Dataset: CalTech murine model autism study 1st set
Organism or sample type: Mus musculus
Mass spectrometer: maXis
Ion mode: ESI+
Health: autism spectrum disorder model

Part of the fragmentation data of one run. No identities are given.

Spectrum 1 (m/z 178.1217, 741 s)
{"peaks": [[91.0557, 9], [95.0576, 9], [102.9981, 8], [119.0462, 12], [122.0644, 7], [133.9711, 5], [135.9225, 10], [137.9178, 4], [178.1233, 100]]}

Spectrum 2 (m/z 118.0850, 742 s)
{"peaks": [[104.9405, 4], [118.0859, 100]]}

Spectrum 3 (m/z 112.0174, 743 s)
{"peaks": [[78.9972, 78], [84.0007, 14], [84.0165, 6], [88.0010, 33], [89.0003, 43], [93.0018, 12], [94.0007, 14], [97.0085, 100], [97.0624, 7], [97.9465, 8], [98.0051, 47], [100.0137, 34], [106.0140, 63], [109.0173, 70], [110.0135, 12]]}

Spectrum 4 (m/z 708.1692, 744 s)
{"peaks": [[149.0441, 6], [184.0717, 93], [207.0352, 5], [209.0296, 7], [223.0673, 5], [224.0692, 18], [225.0453, 8], [226.0432, 6], [282.0591, 6], [285.0110, 5], [286.0120, 5], [287.0094, 6], [288.0108, 9], [297.0867, 5], [299.0643, 6], [300.0616, 6], [301.0604, 12], [302.0591, 5], [355.0671, 12], [356.0695, 8], [357.0671, 14], [358.0675, 11], [361.0312, 7], [372.1021, 13], [373.0974, 21], [374.0957, 10], [375.0964, 7], [431.0793, 6], [432.0848, 8], [447.1191, 20], [448.1188, 12], [449.1003, 11], [705.2145, 7], [705.4592, 4], [706.5427, 21], [708.1700, 100]]}

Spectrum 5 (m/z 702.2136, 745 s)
{"peaks": [[149.0446, 12], [167.0552, 11], [184.0724, 67], [207.0326, 11], [223.0626, 54], [224.0623, 12], [225.0419, 36], [226.0427, 9], [266.9979, 24], [281.0506, 33], [283.0299, 6], [285.0087, 36], [286.0054, 7], [297.0821, 22], [299.0617, 58], [300.0573, 15], [301.0611, 7], [341.0199, 7], [355.0696, 100], [356.0712, 21], [357.0633, 13], [359.0285, 32], [360.0255, 9], [371.1004, 96], [372.0989, 42], [373.0966, 20], [389.1174, 5], [429.0886, 42], [430.0880, 10], [431.0883, 8], [445.1189, 53], [446.1196, 18], [447.1139, 10], [668.1855, 6], [698.9542, 9], [702.2051, 10]]}

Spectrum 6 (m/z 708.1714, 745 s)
{"peaks": [[184.0725, 97], [185.0768, 8], [207.0321, 5], [208.0229, 6], [225.0525, 8], [252.2690, 7], [281.0443, 5], [283.0412, 6], [285.0203, 6], [286.0094, 8], [287.0126, 7], [297.0806, 5], [299.0649, 10], [300.0616, 10], [301.0612, 7], [302.0545, 6], [355.0735, 22], [356.0696, 16], [357.0736, 17], [371.0977, 12], [372.1010, 14], [373.0974, 22], [375.0980, 10], [431.0836, 11], [432.0830, 7], [446.1223, 7], [447.1197, 9], [448.1182, 7], [449.1084, 7], [579.9711, 6], [704.5798, 7], [705.4691, 5], [705.5909, 7], [706.4442, 8], [706.5391, 29], [708.1675, 100]]}

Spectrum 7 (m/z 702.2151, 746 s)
{"peaks": [[124.9988, 10], [184.0744, 100], [185.0775, 9], [223.0652, 18], [225.0415, 16], [226.0430, 6], [266.9961, 5], [281.0494, 14], [282.0494, 4], [283.0299, 6], [285.0086, 13], [287.0101, 4], [297.0809, 6], [299.0602, 22], [341.0117, 5], [342.0151, 8], [355.0675, 43], [356.0733, 7], [357.0627, 5], [359.0273, 18], [371.1024, 37], [372.0987, 19], [373.1048, 5], [429.0818, 11], [430.0916, 7], [445.1170, 25], [446.1193, 9], [561.5250, 5], [591.5476, 5], [667.1809, 5], [698.4488, 5], [698.9552, 12]]}

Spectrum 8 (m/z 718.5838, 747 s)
{"peaks": [[87.0455, 6], [184.0728, 100], [193.0833, 5], [203.1250, 7], [229.1412, 6], [257.2649, 6], [264.2678, 12], [265.2555, 4], [282.2756, 13], [300.2879, 17], [316.2004, 5], [318.2934, 15], [520.5088, 6], [538.5225, 42], [539.5230, 19], [556.5328, 87], [557.5301, 29], [558.5372, 7], [575.5109, 5], [718.5791, 15]]}

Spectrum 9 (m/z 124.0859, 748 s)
{"peaks": [[115.9689, 1], [124.0861, 100]]}

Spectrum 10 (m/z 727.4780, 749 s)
{"peaks": [[184.0725, 100], [724.9995, 6], [725.4923, 7], [727.4764, 39]]}

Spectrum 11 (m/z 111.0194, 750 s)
{"peaks": [[78.9971, 12], [87.0029, 6], [88.0009, 25], [97.0090, 100], [98.0058, 16], [106.0135, 17], [107.0205, 8]]}

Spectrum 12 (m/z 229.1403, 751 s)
{"peaks": [[108.0443, 8], [112.0481, 7], [117.0592, 6], [119.9638, 9], [129.9680, 6], [148.0870, 7], [163.9670, 8], [181.9738, 4], [186.9749, 9], [211.1666, 6], [212.1215, 5], [229.1386, 100]]}

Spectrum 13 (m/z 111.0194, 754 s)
{"peaks": [[87.9775, 24], [88.0039, 69], [88.0614, 30], [89.0007, 70], [97.0084, 100], [100.0082, 25], [108.9073, 30]]}

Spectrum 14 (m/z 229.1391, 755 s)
{"peaks": [[117.9808, 4], [119.9740, 3], [142.9893, 3], [145.9518, 5], [147.9566, 8], [148.0831, 5], [157.0914, 4], [163.9577, 5], [165.9618, 4], [181.9734, 5], [186.9763, 5], [189.1169, 3], [205.0249, 4], [208.8848, 3], [212.1986, 4], [229.1391, 100]]}

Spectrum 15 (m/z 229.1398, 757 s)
{"peaks": [[77.0385, 5], [108.0428, 5], [119.9624, 4], [121.9690, 4], [124.0876, 6], [130.0860, 6], [145.9506, 10], [148.0861, 11], [167.0654, 4], [175.0884, 7], [186.0919, 4], [186.9827, 6], [189.1142, 10], [210.1454, 7], [229.1378, 100]]}

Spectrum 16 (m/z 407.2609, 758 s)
{"peaks": [[91.0462, 12], [97.0261, 22], [109.0268, 14], [125.0010, 16], [142.0195, 22], [143.0018, 11], [145.0481, 11], [152.9895, 15], [156.9518, 14], [166.1171, 11], [167.0780, 11], [176.9952, 14], [179.0080, 13], [181.0259, 20], [184.0235, 11], [184.0726, 35], [196.0638, 15], [207.0584, 18], [236.9896, 11], [239.9953, 14], [241.0668, 12], [244.2216, 11], [264.2707, 20], [269.0806, 12], [276.8312, 16], [295.3097, 15], [329.1621, 13], [337.1692, 28], [339.1655, 18], [386.7475, 100], [387.2493, 31], [388.2470, 25], [389.2502, 13], [395.7448, 43], [397.2485, 18], [405.2576, 30]]}

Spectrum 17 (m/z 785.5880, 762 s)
{"peaks": [[184.0724, 100], [185.0771, 6], [782.5659, 5], [785.5885, 12]]}

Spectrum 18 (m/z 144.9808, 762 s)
{"peaks": [[85.0389, 8], [103.0507, 5], [117.9579, 10], [117.9793, 11], [121.9645, 36], [126.9562, 4], [127.9732, 2], [131.9606, 19], [144.9797, 100]]}

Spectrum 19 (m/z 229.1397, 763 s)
{"peaks": [[108.0466, 6], [119.9721, 19], [129.9703, 4], [130.0844, 5], [141.0667, 4], [145.9486, 4], [149.0910, 7], [163.9651, 4], [167.0622, 11], [172.0789, 5], [184.8908, 4], [186.0624, 5], [188.9649, 6], [189.1246, 5], [191.0135, 8], [211.1234, 20], [212.1303, 5], [223.2355, 4], [229.1416, 100]]}

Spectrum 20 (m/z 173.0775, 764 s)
{"peaks": [[130.0622, 15], [133.9292, 4], [158.0706, 5], [173.0771, 100]]}

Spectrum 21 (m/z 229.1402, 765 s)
{"peaks": [[95.9160, 6], [97.1014, 4], [130.0853, 6], [137.9572, 5], [145.9523, 3], [157.1192, 7], [163.9600, 5], [163.9718, 6], [184.8898, 3], [186.9779, 5], [188.1069, 6], [188.9777, 6], [189.1078, 5], [211.1258, 3], [229.1385, 100]]}

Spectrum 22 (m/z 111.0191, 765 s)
{"peaks": [[78.9969, 6], [82.9383, 6], [88.0037, 41], [97.0091, 100], [98.0051, 15], [99.0128, 7], [100.0092, 8], [103.0630, 5], [106.0118, 28]]}

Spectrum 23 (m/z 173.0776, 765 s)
{"peaks": [[113.0341, 8], [130.0587, 21], [135.8845, 10], [145.0728, 8], [173.0766, 100]]}

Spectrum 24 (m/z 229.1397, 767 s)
{"peaks": [[119.9739, 6], [126.0594, 2], [129.9691, 3], [131.0577, 4], [145.9514, 7], [148.0901, 4], [149.0876, 5], [154.0468, 4], [163.9607, 9], [172.0967, 4], [181.9472, 4], [181.9803, 3], [183.9495, 3], [184.8835, 6], [186.9779, 8], [188.9098, 3], [211.1231, 7], [211.1593, 4], [212.1275, 3], [229.1402, 100]]}

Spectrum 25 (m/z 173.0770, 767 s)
{"peaks": [[109.0993, 6], [121.9978, 10], [128.0681, 4], [130.0646, 6], [133.9268, 8], [151.9351, 11], [173.0770, 100]]}

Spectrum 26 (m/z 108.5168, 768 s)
{"peaks": [[99.5119, 100]]}

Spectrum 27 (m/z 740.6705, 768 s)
{"peaks": [[121.0999, 26], [123.1136, 19], [133.0997, 15], [135.1135, 14], [137.0943, 10], [142.9768, 9], [149.1320, 16], [183.0359, 9], [184.0712, 36], [186.0742, 11], [189.1599, 12], [203.1766, 13], [206.2003, 13], [271.2444, 9], [293.2897, 9], [313.2755, 26], [327.3065, 14], [329.2665, 11], [353.3181, 15], [356.0672, 12], [359.0307, 9], [559.4814, 11], [560.4948, 13], [565.4965, 11], [597.4843, 43], [598.4817, 16], [599.5137, 12], [680.9511, 10], [681.6294, 21], [682.4774, 32], [682.6274, 13], [683.4861, 21], [737.4941, 16], [738.4226, 10], [738.5007, 56], [740.6743, 100]]}

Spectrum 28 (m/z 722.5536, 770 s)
{"peaks": [[146.9800, 3], [184.0720, 42], [185.0739, 3], [361.2719, 2], [719.5718, 17], [720.4807, 2], [720.5697, 8], [722.5538, 100]]}

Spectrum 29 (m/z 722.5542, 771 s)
{"peaks": [[146.9795, 2], [184.0715, 29], [185.0755, 3], [361.2715, 3], [362.2446, 2], [521.4477, 2], [543.4410, 2], [582.5018, 1], [719.5715, 13], [720.5735, 6], [722.5526, 100]]}

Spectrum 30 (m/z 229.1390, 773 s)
{"peaks": [[118.9591, 7], [124.0851, 7], [126.9679, 7], [129.9656, 4], [130.9729, 6], [142.9821, 7], [145.9565, 26], [157.1235, 8], [157.9733, 6], [163.9646, 7], [186.9781, 6], [200.1185, 6], [203.1034, 15], [211.1271, 7], [229.1407, 100]]}

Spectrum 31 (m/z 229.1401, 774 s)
{"peaks": [[86.0564, 9], [91.9793, 7], [118.9624, 4], [130.0854, 4], [145.9501, 7], [146.9621, 9], [147.9468, 5], [161.0198, 8], [163.9721, 8], [171.0801, 9], [183.9550, 6], [186.9755, 5], [187.9904, 10], [189.1151, 5], [190.0946, 7], [229.1387, 100]]}

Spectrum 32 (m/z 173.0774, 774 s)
{"peaks": [[86.0982, 10], [116.9729, 6], [130.0609, 14], [131.0782, 6], [133.9297, 10], [169.9448, 7], [173.0775, 100]]}

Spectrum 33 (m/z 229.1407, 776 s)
{"peaks": [[107.9641, 4], [117.9770, 6], [119.9731, 10], [120.9651, 5], [128.9589, 4], [148.0838, 4], [149.0688, 6], [163.9643, 10], [172.0860, 5], [186.9797, 4], [187.0569, 5], [190.1232, 5], [193.1553, 3], [227.2818, 4], [229.1388, 100]]}

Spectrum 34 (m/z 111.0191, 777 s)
{"peaks": [[78.9981, 54], [87.9882, 14], [88.0025, 41], [88.0198, 7], [88.1236, 5], [89.0022, 23], [97.0086, 100], [97.9991, 10], [100.0115, 29], [106.0133, 20], [107.0164, 17], [107.0587, 5], [109.0184, 27]]}

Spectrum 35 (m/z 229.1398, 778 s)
{"peaks": [[80.9480, 7], [128.9717, 8], [130.0874, 11], [138.0005, 12], [142.9842, 10], [145.9495, 8], [149.0688, 11], [149.0874, 7], [163.9635, 13], [186.9838, 11], [187.0472, 11], [188.9806, 8], [189.0936, 10], [189.1125, 14], [206.9704, 9], [211.0464, 11], [229.1404, 100]]}

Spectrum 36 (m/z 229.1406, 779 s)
{"peaks": [[80.9473, 7], [97.0970, 11], [115.9626, 8], [116.9671, 9], [119.9742, 16], [120.9715, 8], [142.9939, 8], [148.0845, 17], [163.9702, 9], [184.8913, 15], [186.1290, 9], [186.9753, 7], [188.8990, 8], [188.9810, 5], [189.1031, 11], [211.1320, 7], [218.0206, 12], [229.1398, 100]]}

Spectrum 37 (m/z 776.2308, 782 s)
{"peaks": [[124.9998, 5], [146.9801, 6], [167.0572, 4], [184.0726, 100], [207.0282, 6], [223.0657, 14], [224.0636, 8], [225.0437, 11], [266.9958, 14], [281.0494, 14], [282.0488, 6], [285.0102, 12], [297.0795, 10], [299.0604, 21], [300.0652, 9], [301.0577, 4], [341.0189, 5], [355.0673, 42], [356.0742, 8], [357.0699, 5], [359.0321, 15], [371.0988, 31], [372.0987, 13], [373.0998, 9], [429.0869, 10], [430.0867, 5], [445.1206, 16], [446.1208, 8], [503.1079, 5], [597.4823, 8], [603.5368, 7], [721.4831, 6], [722.4893, 4], [776.2299, 11]]}

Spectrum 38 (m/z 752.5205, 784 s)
{"peaks": [[86.0979, 4], [121.0983, 4], [124.9989, 3], [146.9813, 34], [147.9843, 3], [151.1479, 2], [164.9899, 2], [184.0715, 49], [184.1716, 2], [192.9897, 3], [194.9979, 8], [238.2223, 3], [264.8193, 2], [361.2750, 6], [388.2509, 5], [439.2222, 6], [442.2506, 3], [484.2867, 3], [547.4704, 14], [563.5057, 10], [569.4519, 16], [570.4553, 20], [572.4746, 3], [577.5320, 4], [578.5452, 4], [608.5023, 3], [609.5222, 4], [681.5499, 3], [693.4506, 23], [694.4318, 3], [695.4662, 5], [696.4634, 4], [749.5223, 6], [750.5002, 3], [750.5312, 3], [752.5240, 100]]}

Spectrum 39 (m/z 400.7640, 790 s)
{"peaks": [[81.0653, 4], [124.9971, 7], [149.1296, 4], [159.0117, 4], [184.0722, 65], [224.0532, 5], [230.9685, 4], [262.0644, 4], [270.0157, 5], [300.1637, 5], [369.7501, 7], [370.7445, 6], [371.1614, 4], [371.2436, 30], [371.7466, 10], [372.2477, 4], [372.7432, 12], [378.7507, 7], [379.2528, 9], [380.2501, 20], [380.3501, 4], [380.7567, 17], [381.2476, 15], [381.7575, 7], [388.2740, 4], [388.7602, 5], [389.2558, 100], [389.7599, 52], [390.2545, 51], [390.7616, 16], [391.2498, 11], [398.2635, 4], [399.2023, 7]]}

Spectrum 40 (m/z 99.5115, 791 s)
{"peaks": [[78.9979, 14], [84.9982, 11], [87.9890, 9], [88.0044, 66], [89.0021, 36], [97.0086, 100]]}
